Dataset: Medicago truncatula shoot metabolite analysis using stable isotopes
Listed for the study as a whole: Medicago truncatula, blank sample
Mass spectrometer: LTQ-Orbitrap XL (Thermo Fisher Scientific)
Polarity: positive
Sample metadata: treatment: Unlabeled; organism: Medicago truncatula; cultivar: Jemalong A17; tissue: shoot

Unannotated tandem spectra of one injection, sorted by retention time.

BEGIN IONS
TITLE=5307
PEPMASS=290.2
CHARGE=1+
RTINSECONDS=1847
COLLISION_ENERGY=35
219.2 100
272.2 4
END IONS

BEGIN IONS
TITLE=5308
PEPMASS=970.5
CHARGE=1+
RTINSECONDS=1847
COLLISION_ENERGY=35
677.3 100
659.3 73
589.2 49
926.6 46
603.2 40
884.5 36
381.2 14
323.2 13
319.2 10
527.4 9
543.5 9
275.4 8
952.5 8
549.1 7
321.3 6
925.8 6
303.4 6
439.3 6
425.4 5
469.3 5
574.9 5
367.1 5
395.3 5
END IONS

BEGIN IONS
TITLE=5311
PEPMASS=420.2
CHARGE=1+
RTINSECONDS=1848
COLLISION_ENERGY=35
357.1 100
137.2 33
284.1 32
249.0 25
339.4 15
231.1 11
338.5 10
248.4 6
375.0 5
154.1 5
END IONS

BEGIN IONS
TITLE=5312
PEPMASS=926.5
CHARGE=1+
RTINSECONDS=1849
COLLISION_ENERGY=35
633.3 100
615.1 30
545.3 30
882.5 19
881.7 14
840.5 12
275.2 9
483.3 9
559.0 8
499.4 8
505.3 8
319.2 7
839.8 5
557.4 5
333.3 5
513.4 4
323.3 4
END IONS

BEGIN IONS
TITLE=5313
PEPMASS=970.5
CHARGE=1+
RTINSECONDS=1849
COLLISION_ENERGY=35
677.3 100
659.2 44
926.7 35
589.2 35
884.4 12
603.3 12
549.3 11
275.3 10
303.3 10
323.1 7
319.2 6
557.3 6
925.9 6
395.2 5
575.4 5
289.5 5
439.4 4
483.4 4
469.3 4
367.0 4
END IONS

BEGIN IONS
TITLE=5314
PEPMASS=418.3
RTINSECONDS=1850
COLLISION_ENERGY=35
355.1 100
337.3 48
373.1 6
END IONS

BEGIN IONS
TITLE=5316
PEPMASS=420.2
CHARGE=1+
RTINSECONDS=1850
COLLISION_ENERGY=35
357.3 100
355.2 33
284.1 25
137.1 23
356.3 23
249.1 20
337.3 13
339.4 12
338.5 9
231.1 7
375.2 5
374.2 4
END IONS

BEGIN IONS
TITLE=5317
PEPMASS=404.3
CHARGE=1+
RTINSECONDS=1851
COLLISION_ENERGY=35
341.3 100
359.1 23
323.3 5
END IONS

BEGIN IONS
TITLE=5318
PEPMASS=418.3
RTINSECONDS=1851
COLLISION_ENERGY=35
355.3 100
337.3 44
373.2 7
END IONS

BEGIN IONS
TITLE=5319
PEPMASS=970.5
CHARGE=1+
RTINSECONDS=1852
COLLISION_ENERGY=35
677.3 100
926.3 42
659.2 37
589.3 26
884.2 16
549.3 9
952.3 8
275.3 7
603.2 6
323.2 6
395.2 6
785.0 6
425.4 6
483.1 6
367.3 5
318.9 5
601.5 4
439.0 4
365.3 4
613.3 4
END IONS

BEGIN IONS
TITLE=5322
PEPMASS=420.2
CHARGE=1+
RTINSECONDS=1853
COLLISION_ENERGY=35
357.2 100
356.3 28
355.2 20
284.1 15
137.2 15
339.3 12
248.9 11
337.3 8
375.2 8
338.3 7
230.9 5
END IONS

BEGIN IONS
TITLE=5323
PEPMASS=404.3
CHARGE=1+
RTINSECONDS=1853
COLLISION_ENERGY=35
341.3 100
359.2 21
323.2 5
END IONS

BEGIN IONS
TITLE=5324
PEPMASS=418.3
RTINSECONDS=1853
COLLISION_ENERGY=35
355.2 100
337.2 50
373.2 6
END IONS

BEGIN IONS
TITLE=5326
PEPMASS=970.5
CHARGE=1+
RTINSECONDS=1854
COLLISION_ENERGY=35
677.1 100
926.5 47
589.0 36
659.1 25
884.5 22
323.4 17
319.2 12
381.2 12
483.2 10
549.4 10
303.4 10
952.2 9
367.2 8
546.1 8
814.1 7
575.3 7
527.2 7
557.6 7
602.4 7
952.9 6
425.1 6
956.3 6
321.4 6
453.5 5
395.3 5
885.5 5
407.0 5
377.5 5
697.4 4
383.3 4
345.3 4
439.3 4
513.7 4
END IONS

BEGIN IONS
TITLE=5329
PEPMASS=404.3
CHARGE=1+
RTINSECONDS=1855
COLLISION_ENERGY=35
341.3 100
359.1 24
323.2 5
END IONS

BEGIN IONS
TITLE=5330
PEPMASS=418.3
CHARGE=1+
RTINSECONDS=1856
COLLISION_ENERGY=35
355.2 100
337.2 46
373.2 8
END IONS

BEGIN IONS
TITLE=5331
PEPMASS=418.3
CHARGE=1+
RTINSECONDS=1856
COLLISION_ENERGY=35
357.2 100
339.3 20
375.2 5
137.2 5
249.1 5
284.2 4
END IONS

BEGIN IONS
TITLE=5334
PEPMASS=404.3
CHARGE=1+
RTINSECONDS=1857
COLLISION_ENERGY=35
341.3 100
359.2 28
340.7 19
358.4 9
342.4 8
369.2 6
386.3 5
323.3 5
385.1 4
357.3 4
END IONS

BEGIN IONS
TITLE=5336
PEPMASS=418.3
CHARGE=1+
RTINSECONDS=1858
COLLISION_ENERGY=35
355.2 100
337.3 50
373.2 7
END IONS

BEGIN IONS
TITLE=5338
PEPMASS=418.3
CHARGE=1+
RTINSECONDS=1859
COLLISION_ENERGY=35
357.2 100
339.4 15
338.8 7
375.1 5
END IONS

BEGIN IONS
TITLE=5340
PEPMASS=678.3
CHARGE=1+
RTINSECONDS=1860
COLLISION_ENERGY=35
555.3 100
646.2 84
554.5 26
645.4 19
END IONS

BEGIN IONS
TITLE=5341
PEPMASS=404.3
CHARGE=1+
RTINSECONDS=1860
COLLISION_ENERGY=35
341.3 100
359.3 20
358.6 6
323.3 5
END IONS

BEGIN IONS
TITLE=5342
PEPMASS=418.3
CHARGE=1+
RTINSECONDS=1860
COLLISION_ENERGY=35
355.2 100
337.3 46
373.1 5
END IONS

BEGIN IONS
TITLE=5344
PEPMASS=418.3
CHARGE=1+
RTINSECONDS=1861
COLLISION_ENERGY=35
357.2 100
339.4 16
375.3 5
338.4 5
END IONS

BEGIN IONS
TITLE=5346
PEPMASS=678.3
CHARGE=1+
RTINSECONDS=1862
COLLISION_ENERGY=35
555.2 100
646.1 77
554.4 21
645.4 20
END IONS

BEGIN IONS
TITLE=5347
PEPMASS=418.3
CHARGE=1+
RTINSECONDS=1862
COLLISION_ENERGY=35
355.2 100
337.3 48
373.2 6
END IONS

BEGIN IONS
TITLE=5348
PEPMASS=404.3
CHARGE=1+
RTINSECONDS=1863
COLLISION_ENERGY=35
341.3 100
359.3 22
340.7 11
323.2 6
358.5 4
END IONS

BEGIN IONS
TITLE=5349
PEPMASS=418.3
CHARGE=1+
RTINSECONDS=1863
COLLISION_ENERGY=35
357.3 100
339.3 18
356.4 18
338.4 5
375.3 5
END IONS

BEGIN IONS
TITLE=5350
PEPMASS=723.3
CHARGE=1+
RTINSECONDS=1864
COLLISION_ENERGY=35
677.9 100
646.1 89
555.2 67
677.1 17
705.4 4
END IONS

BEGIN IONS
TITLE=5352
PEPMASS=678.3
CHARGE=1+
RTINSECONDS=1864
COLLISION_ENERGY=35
555.3 100
646.1 77
554.5 21
645.3 14
END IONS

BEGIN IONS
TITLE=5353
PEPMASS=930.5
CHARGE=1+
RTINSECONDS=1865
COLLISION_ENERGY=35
649.2 100
457.2 89
503.2 80
646.3 63
780.8 44
485.2 39
603.1 34
439.2 29
567.1 26
645.3 19
707.2 16
741.6 15
755.5 15
912.8 15
699.3 14
763.2 14
912.1 13
917.2 11
553.0 11
775.3 11
736.1 10
823.5 10
375.1 10
279.2 9
705.0 9
664.4 9
690.3 9
910.3 9
377.6 8
661.2 8
410.7 8
395.2 8
600.3 8
783.9 8
566.2 8
602.2 7
END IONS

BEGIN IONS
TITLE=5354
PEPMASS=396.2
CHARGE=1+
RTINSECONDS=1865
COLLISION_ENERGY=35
249.0 100
378.7 47
231.1 16
377.3 16
144.9 8
127.0 4
END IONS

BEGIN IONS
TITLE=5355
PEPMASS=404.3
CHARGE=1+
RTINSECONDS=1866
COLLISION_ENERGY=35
341.3 100
359.3 17
358.6 8
323.3 5
END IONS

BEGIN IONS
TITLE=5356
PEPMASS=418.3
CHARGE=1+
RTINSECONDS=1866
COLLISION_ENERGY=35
355.2 100
337.3 50
373.2 8
END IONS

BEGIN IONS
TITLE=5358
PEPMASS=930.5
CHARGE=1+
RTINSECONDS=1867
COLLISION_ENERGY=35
457.3 100
649.1 95
503.0 64
603.2 42
567.3 40
781.0 26
631.4 21
439.3 19
549.3 15
613.0 14
485.1 12
763.1 12
648.5 11
745.0 10
645.3 10
411.0 9
588.9 8
395.5 7
279.2 6
553.3 6
727.1 6
612.1 6
744.3 6
566.5 6
663.3 6
393.3 5
709.3 5
374.8 5
780.1 5
602.4 5
599.1 5
421.4 4
634.4 4
END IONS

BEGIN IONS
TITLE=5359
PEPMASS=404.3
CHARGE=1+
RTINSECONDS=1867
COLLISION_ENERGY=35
341.3 100
359.1 23
323.2 5
END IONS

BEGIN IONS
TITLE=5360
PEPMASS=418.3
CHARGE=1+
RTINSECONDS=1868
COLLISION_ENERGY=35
355.1 100
337.3 44
373.3 6
END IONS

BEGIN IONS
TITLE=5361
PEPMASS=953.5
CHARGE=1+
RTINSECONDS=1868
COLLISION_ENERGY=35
755.2 100
597.1 76
453.3 39
614.9 17
611.2 14
435.4 13
579.2 11
615.5 10
820.2 8
567.1 8
773.4 6
407.2 6
564.2 5
790.7 5
625.4 4
END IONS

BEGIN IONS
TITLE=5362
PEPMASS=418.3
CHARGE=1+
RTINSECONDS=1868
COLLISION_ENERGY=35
357.3 100
356.7 27
339.5 17
338.7 6
375.2 6
402.2 5
END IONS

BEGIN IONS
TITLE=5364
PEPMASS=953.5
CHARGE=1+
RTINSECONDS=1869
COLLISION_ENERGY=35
755.2 100
597.1 51
773.0 20
453.3 17
615.1 13
579.3 12
435.4 11
611.4 9
END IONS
